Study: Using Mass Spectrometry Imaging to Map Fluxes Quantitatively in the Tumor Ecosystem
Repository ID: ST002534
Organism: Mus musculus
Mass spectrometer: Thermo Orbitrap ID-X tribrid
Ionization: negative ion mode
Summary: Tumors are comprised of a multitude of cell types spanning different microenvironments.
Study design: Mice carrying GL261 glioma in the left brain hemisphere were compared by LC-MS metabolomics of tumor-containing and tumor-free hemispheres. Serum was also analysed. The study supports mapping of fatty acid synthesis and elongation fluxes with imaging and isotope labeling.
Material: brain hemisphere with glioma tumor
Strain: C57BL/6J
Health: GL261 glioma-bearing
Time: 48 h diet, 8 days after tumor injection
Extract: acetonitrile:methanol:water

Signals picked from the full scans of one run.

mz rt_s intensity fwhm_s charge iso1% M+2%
147.030 255 4.0e4 37 - - -
94.981 257 4.9e5 9 - - -
226.013 259 5.9e4 23 1 8 30
142.998 259 4.7e4 9 1 6 3
226.997 261 1.4e6 23 1 8 33
233.017 261 1.6e5 22 - - -
191.020 261 7.9e4 16 - - -
235.014 261 4.7e4 22 - - -
230.006 261 4.6e4 22 - - -
173.009 263 1.3e5 7 1 7 1
139.043 263 8.1e4 7 - - -
96.970 263 5.9e4 18 - - -
135.030 264 1.1e5 7 1 5 23
136.033 264 5.5e4 11 - - -
179.056 266 4.0e4 7 1 6 -
103.040 268 2.7e5 15 - - -
166.054 272 6.2e4 13 - - -
76.970 274 1.8e5 13 - - -
203.082 276 3.4e5 6 1 4 1
89.024 276 1.4e5 30 1 4 94
191.020 276 9.4e4 15 - - -
92.035 276 4.9e4 21 - - -
154.947 276 4.1e4 21 - - -
94.981 278 6.2e5 21 - - -
103.040 278 2.9e5 21 - - -
254.015 278 8.8e4 15 1 7 1
203.083 279 5.7e5 7 - - -
76.970 279 2.0e5 13 - - -
116.051 279 4.5e4 9 1 6 -
203.080 281 4.3e4 11 - - -
135.030 283 4.8e5 6 1 2 2
94.980 285 1.0e5 7 - - -
139.043 285 5.7e4 9 - - -
166.054 289 6.7e4 21 - - -
116.071 289 4.3e4 6 - - -
167.020 291 1.3e5 8 1 8 5
76.970 293 1.8e5 9 - - -
92.034 293 4.5e4 30 - - -
167.021 296 3.8e5 9 - - -
116.072 296 3.6e5 8 1 4 -
169.028 296 6.5e4 8 1 5 17
114.056 300 6.1e4 6 1 10 -
76.970 304 1.7e5 28 - - -
191.020 304 9.5e4 28 - - -
94.981 308 6.3e5 34 - - -
103.040 308 2.8e5 19 1 5 -
76.970 308 1.9e5 19 - - -
91.022 308 1.4e5 38 - - -
147.030 310 9.1e4 98 - - -
245.043 310 8.2e4 9 1 21 17
251.063 310 7.8e4 9 - - -
166.054 310 7.0e4 59 - - -
209.030 310 4.1e4 79 1 7 -
154.947 311 6.6e4 17 - - -
78.959 313 5.7e4 11 - - -
172.958 315 7.3e4 36 - - -
180.066 317 8.5e4 6 1 20 -
191.020 321 1.1e5 24 - - -
180.067 323 4.5e5 9 1 9 -
222.098 323 8.4e4 11 1 8 -
101.024 323 6.2e4 11 1 4 -
94.981 325 5.8e5 19 - - -
157.037 325 6.0e4 9 1 12 4
103.040 327 2.6e5 6 - - -
308.099 327 9.0e4 11 1 12 4
174.017 330 4.2e4 9 1 19 13
175.025 334 7.0e5 13 1 8 1
181.045 334 7.5e4 11 - - -
94.980 336 9.0e4 10 - - -
94.981 344 5.5e5 19 - - -
154.947 344 8.3e4 23 - - -
191.020 346 9.3e4 8 1 8 2
103.040 347 2.6e5 45 - - -
172.958 347 9.0e4 15 - - -
89.024 349 1.2e5 30 - - -
194.906 349 5.8e4 12 - - -
116.928 349 5.0e4 10 - - -
209.030 349 4.4e4 10 - - -
124.007 353 2.0e5 9 - - -
118.051 357 3.3e5 6 1 4 1
78.959 357 1.7e5 11 - - -
129.019 357 6.4e4 9 - - -
94.981 361 3.1e5 9 - - -
124.006 363 6.5e5 10 1 3 47
499.055 363 4.6e4 10 1 18 20
79.957 364 1.4e6 12 - - -
249.022 364 6.0e5 10 1 5 7
78.959 364 3.6e5 14 1 0 6
79.957 364 2.0e5 12 - - -
110.985 364 1.9e5 14 - - -
471.071 364 1.5e5 9 1 10 17
349.066 364 1.3e5 9 - - -
350.069 364 1.3e5 9 - - -
353.079 364 1.0e5 9 - - -
499.051 364 7.7e4 9 1 11 12
476.088 364 6.7e4 7 1 38 19
124.004 364 4.5e4 7 - - -
124.007 366 6.1e6 10 1 3 5
346.056 366 7.6e5 10 1 17 15
351.072 366 3.8e5 9 - - -
